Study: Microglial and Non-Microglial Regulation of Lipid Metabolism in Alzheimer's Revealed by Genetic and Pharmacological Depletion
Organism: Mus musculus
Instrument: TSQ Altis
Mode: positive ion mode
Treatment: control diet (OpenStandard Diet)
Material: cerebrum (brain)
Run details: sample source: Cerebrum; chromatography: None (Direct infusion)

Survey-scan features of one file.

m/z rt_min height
973.5 0.63 9.9e5
520.3 0.63 8.4e5
583.2 0.65 3.1e6
732.5 0.65 1.6e6
658.5 0.65 1.5e6
634.5 0.65 1.4e6
618.5 0.65 1.2e6
552.3 0.65 1.2e6
730.5 0.65 1.1e6
521.3 0.65 1.0e6
716.5 0.65 1.0e6
632.5 0.65 9.6e5
653.4 0.65 8.6e5
654.5 0.65 7.6e5
626.4 0.65 7.0e5
976.9 0.65 5.7e5
940.4 0.65 5.6e5
956.9 0.65 4.9e5
761.6 0.67 2.3e6
695.5 0.67 1.6e6
758.6 0.67 1.4e6
773.6 0.67 1.4e6
797.5 0.67 1.2e6
748.5 0.67 1.2e6
731.6 0.67 1.1e6
844.6 0.67 1.0e6
718.7 0.67 9.8e5
719.4 0.67 9.5e5
645.5 0.67 8.4e5
984.9 0.67 8.2e5
704.5 0.67 8.1e5
778.5 0.67 8.1e5
836.6 0.67 7.8e5
903.9 0.67 7.2e5
690.4 0.67 7.0e5
671.8 0.67 7.0e5
992.6 0.67 5.3e5
906.5 0.67 5.2e5
728.3 0.67 4.8e5
917.5 0.67 4.7e5
735.5 0.68 2.2e6
754.2 0.68 1.9e6
737.6 0.68 1.5e6
943.7 0.68 1.1e6
832.5 0.68 1.1e6
830.0 0.68 1.0e6
830.6 0.68 9.6e5
875.6 0.68 9.0e5
708.5 0.68 8.9e5
842.6 0.68 8.7e5
828.6 0.68 8.1e5
945.6 0.68 7.4e5
942.9 0.68 7.2e5
873.5 0.68 7.0e5
637.9 0.68 5.9e5
960.2 0.68 5.9e5
885.5 0.68 4.9e5
913.6 0.70 1.1e6
638.4 0.70 9.8e5
897.4 0.70 8.3e5
930.1 0.70 6.2e5
774.6 0.72 2.3e6
786.3 0.72 9.7e5
971.5 0.72 8.9e5
933.5 0.72 8.0e5
855.5 0.72 7.6e5
988.7 0.72 7.0e5
685.6 0.72 5.7e5
990.8 0.72 5.5e5
804.6 0.73 1.4e6
705.2 0.73 8.1e5
876.8 0.73 7.5e5
986.2 0.73 7.0e5
911.2 0.73 6.9e5
673.1 0.73 5.5e5
719.8 0.73 4.8e5
781.6 0.75 1.5e6
863.6 0.75 8.3e5
877.6 0.75 7.8e5
862.2 0.75 7.4e5
859.6 0.75 7.3e5
881.3 0.75 6.1e5
951.4 0.75 5.6e5
667.8 0.75 5.2e5
696.4 0.77 1.7e6
755.5 0.77 1.4e6
603.6 0.77 8.7e5
966.4 0.77 7.6e5
749.9 0.77 6.3e5
618.9 0.77 5.6e5
752.6 0.78 1.1e6
723.3 0.78 7.8e5
955.5 0.78 7.6e5
995.8 0.78 7.5e5
981.7 0.78 7.4e5
852.2 0.78 7.0e5
954.7 0.78 6.4e5
829.5 0.80 1.0e6
898.4 0.80 8.3e5
899.3 0.80 8.0e5
991.3 0.80 7.7e5
918.7 0.80 7.5e5
936.2 0.80 7.5e5
955.9 0.80 7.4e5
980.7 0.80 7.1e5
963.5 0.80 6.7e5
984.5 0.80 6.7e5
925.5 0.80 6.5e5
678.1 0.80 6.5e5
962.8 0.80 6.2e5
738.0 0.80 5.8e5
834.7 0.82 1.4e6
969.7 0.82 7.5e5
861.8 0.82 7.4e5
939.5 0.82 7.2e5
901.4 0.82 7.1e5
850.8 0.82 6.4e5
873.0 0.82 6.4e5
959.7 0.82 6.2e5
934.4 0.82 5.8e5
957.3 0.82 5.8e5
812.6 0.83 1.9e6
780.6 0.83 1.6e6
778.6 0.83 1.3e6
832.8 0.83 1.2e6
841.6 0.83 9.9e5
948.6 0.83 9.2e5
874.6 0.83 8.3e5
899.9 0.83 8.1e5
637.5 0.83 7.8e5
901.9 0.83 7.7e5
823.7 0.83 7.3e5
891.0 0.83 7.3e5
915.8 0.83 6.9e5
912.2 0.83 6.8e5
983.2 0.83 6.7e5
845.1 0.83 6.6e5
828.0 0.83 6.5e5
927.3 0.83 6.5e5
878.1 0.83 6.4e5
870.8 0.83 6.3e5
860.1 0.83 6.2e5
882.3 0.83 6.2e5
731.4 0.83 5.7e5
785.2 0.83 5.3e5
950.9 0.83 4.9e5
919.6 0.85 2.6e6
806.6 0.85 2.1e6
696.8 0.85 1.5e6
771.6 0.85 1.5e6
779.6 0.85 1.3e6
886.5 0.85 9.7e5
839.6 0.85 8.6e5
843.1 0.85 7.2e5
888.7 0.85 6.9e5
856.5 0.85 6.9e5
623.2 0.85 6.4e5
906.1 0.85 6.3e5
904.0 0.85 6.2e5
634.2 0.85 6.0e5
651.5 0.85 5.2e5
692.1 0.87 3.5e6
577.1 0.87 1.3e6
972.9 0.87 1.1e6
971.9 0.87 8.7e5
946.0 0.87 8.7e5
996.8 0.87 8.4e5
663.6 0.87 7.6e5
889.2 0.87 7.6e5
704.5 0.87 7.4e5
957.8 0.87 7.4e5
887.9 0.87 7.4e5
992.0 0.87 7.3e5
962.4 0.87 7.1e5
915.3 0.87 6.6e5
979.6 0.87 6.6e5
858.6 0.87 6.5e5
952.6 0.87 6.1e5
792.6 0.89 1.7e6
791.6 0.89 1.4e6
943.9 0.89 1.4e6
700.5 0.89 1.3e6
871.6 0.89 1.0e6
867.3 0.89 8.7e5
923.7 0.89 8.0e5
829.0 0.89 8.0e5
935.7 0.89 8.0e5
874.1 0.89 7.7e5
985.8 0.89 7.5e5
890.1 0.89 7.4e5
847.1 0.89 7.3e5
965.9 0.89 7.3e5
992.6 0.89 7.2e5
824.3 0.89 6.9e5
994.6 0.89 6.9e5
950.4 0.89 6.8e5
947.5 0.89 6.7e5
956.7 0.89 6.7e5
885.0 0.89 6.5e5
909.9 0.89 6.2e5
778.0 0.89 6.2e5
964.8 0.89 5.4e5
876.1 0.89 5.4e5
895.8 0.90 1.0e6
809.9 0.90 1.0e6
913.8 0.90 9.9e5
989.2 0.90 8.3e5
954.2 0.90 8.2e5
968.8 0.90 8.1e5
706.5 0.90 7.5e5
952.2 0.90 7.3e5
964.3 0.90 7.0e5
940.1 0.90 7.0e5
906.8 0.90 7.0e5
974.6 0.90 6.9e5
884.1 0.90 6.8e5
916.6 0.90 6.2e5
939.0 0.90 6.1e5
917.7 0.90 6.0e5
843.5 0.92 1.6e6
848.6 0.92 1.3e6
996.2 0.92 1.0e6
715.3 0.92 1.0e6
931.1 0.92 8.8e5
772.9 0.92 8.6e5
898.0 0.92 8.3e5
762.5 0.92 7.6e5
866.5 0.92 7.5e5
905.6 0.92 7.3e5
851.6 0.92 7.0e5
985.4 0.92 6.9e5
869.8 0.92 6.9e5
978.5 0.92 6.4e5
955.5 0.92 6.1e5
960.2 0.92 6.0e5
966.5 0.92 6.0e5
842.2 0.92 5.8e5
929.4 0.92 5.8e5
942.3 0.92 5.8e5
719.5 0.92 5.6e5
710.3 0.92 4.9e5
805.6 0.94 2.8e6
679.2 0.94 1.1e6
846.6 0.94 1.0e6
825.7 0.94 9.7e5
821.7 0.94 9.3e5
910.5 0.94 8.2e5
901.0 0.94 8.0e5
992.9 0.94 7.9e5
958.8 0.94 7.9e5
605.6 0.94 7.9e5
953.8 0.94 7.8e5
976.5 0.94 7.7e5
890.5 0.94 7.7e5
883.6 0.94 7.7e5
997.7 0.94 7.4e5
937.1 0.94 7.4e5
927.8 0.94 7.4e5
956.1 0.94 7.3e5
881.9 0.94 7.2e5
967.8 0.94 7.2e5
855.9 0.94 7.0e5
864.4 0.94 6.6e5
988.0 0.94 6.4e5
873.9 0.94 6.4e5
832.0 0.94 6.3e5
907.2 0.94 6.2e5
958.3 0.94 6.0e5
702.8 0.94 4.9e5
699.0 0.94 4.7e5
764.6 0.95 1.3e6
779.2 0.95 1.1e6
716.0 0.95 1.0e6
756.8 0.95 9.8e5
899.6 0.95 9.5e5
915.0 0.95 9.0e5
938.6 0.95 8.7e5
933.9 0.95 8.6e5
827.4 0.95 8.5e5
949.6 0.95 8.5e5
657.4 0.95 8.5e5
730.7 0.95 8.5e5
809.2 0.95 8.2e5
747.7 0.95 8.1e5
720.0 0.95 8.1e5
912.7 0.95 8.1e5
948.9 0.95 7.7e5
853.2 0.95 7.6e5
885.6 0.95 7.5e5
864.7 0.95 7.5e5
721.9 0.95 7.5e5
908.2 0.95 7.4e5
751.9 0.95 7.3e5
892.6 0.95 7.3e5
863.2 0.95 7.1e5
990.7 0.95 7.1e5
851.2 0.95 7.1e5
718.2 0.95 7.1e5
882.7 0.95 7.0e5
894.5 0.95 7.0e5
934.8 0.95 6.9e5
982.1 0.95 6.2e5
868.2 0.95 6.1e5
713.8 0.95 5.8e5
725.2 0.95 5.8e5
728.7 0.95 5.0e5
727.6 0.95 4.8e5
675.9 0.95 4.7e5
692.5 0.97 3.3e6
920.5 0.97 2.5e6
845.5 0.97 1.1e6
862.7 0.97 1.1e6
753.6 0.97 9.6e5
748.9 0.97 9.2e5
977.2 0.97 8.9e5
761.3 0.97 8.9e5
845.9 0.97 8.7e5
826.6 0.97 8.6e5
959.3 0.97 8.5e5
917.1 0.97 8.4e5
876.4 0.97 8.1e5
999.4 0.97 8.1e5
889.7 0.97 8.0e5
937.7 0.97 7.6e5
879.9 0.97 7.6e5
948.0 0.97 7.6e5
854.6 0.97 7.6e5
865.9 0.97 7.4e5
832.4 0.97 7.3e5
880.9 0.97 7.2e5
855.2 0.97 7.1e5
925.1 0.97 6.9e5
859.7 0.97 6.8e5
903.0 0.97 6.7e5
893.2 0.97 6.7e5
926.9 0.97 6.6e5
871.1 0.97 6.5e5
928.6 0.97 6.5e5
664.0 0.97 6.5e5
951.3 0.97 6.3e5
984.9 0.97 5.9e5
947.1 0.97 5.1e5
674.1 0.97 5.0e5
698.4 0.97 5.0e5
647.6 0.97 4.9e5
943.6 0.99 2.5e6
857.0 0.99 1.0e6
995.5 0.99 1.0e6
953.0 0.99 9.2e5
973.8 0.99 8.8e5
849.6 0.99 8.5e5
677.6 0.99 8.4e5
913.4 0.99 8.2e5
852.6 0.99 8.1e5
924.5 0.99 7.9e5
909.5 0.99 7.8e5
965.3 0.99 7.7e5
936.6 0.99 7.6e5
979.1 0.99 7.6e5
970.2 0.99 7.4e5
933.2 0.99 7.3e5
896.4 0.99 7.3e5
972.4 0.99 7.2e5
967.1 0.99 7.1e5
906.3 0.99 7.1e5
886.0 0.99 6.8e5
922.1 0.99 6.6e5
658.2 0.99 6.6e5
932.6 0.99 6.4e5
870.3 0.99 6.3e5
878.6 0.99 6.2e5
869.0 0.99 6.2e5
894.0 0.99 6.1e5
712.7 0.99 6.1e5
713.1 0.99 6.1e5
987.7 0.99 5.8e5
687.8 0.99 5.8e5
993.4 1.00 1.1e6
848.2 1.00 9.1e5
875.1 1.00 6.8e5
764.3 1.00 6.8e5
729.2 1.00 5.7e5
822.4 5.04 6.7e5
973.4 5.04 4.6e5
750.3 5.08 5.4e5
657.7 5.09 5.2e5
761.0 5.12 5.0e5
735.2 5.13 6.9e5
677.2 5.13 6.4e5
721.2 5.14 9.9e5
919.9 5.14 7.5e5
778.7 5.14 6.2e5
870.8 5.14 5.3e5
760.0 5.14 5.0e5
758.3 5.16 6.1e5
615.9 5.16 5.0e5
912.9 5.16 4.7e5
809.1 5.17 6.6e5
971.6 5.17 5.6e5
925.5 5.17 4.6e5
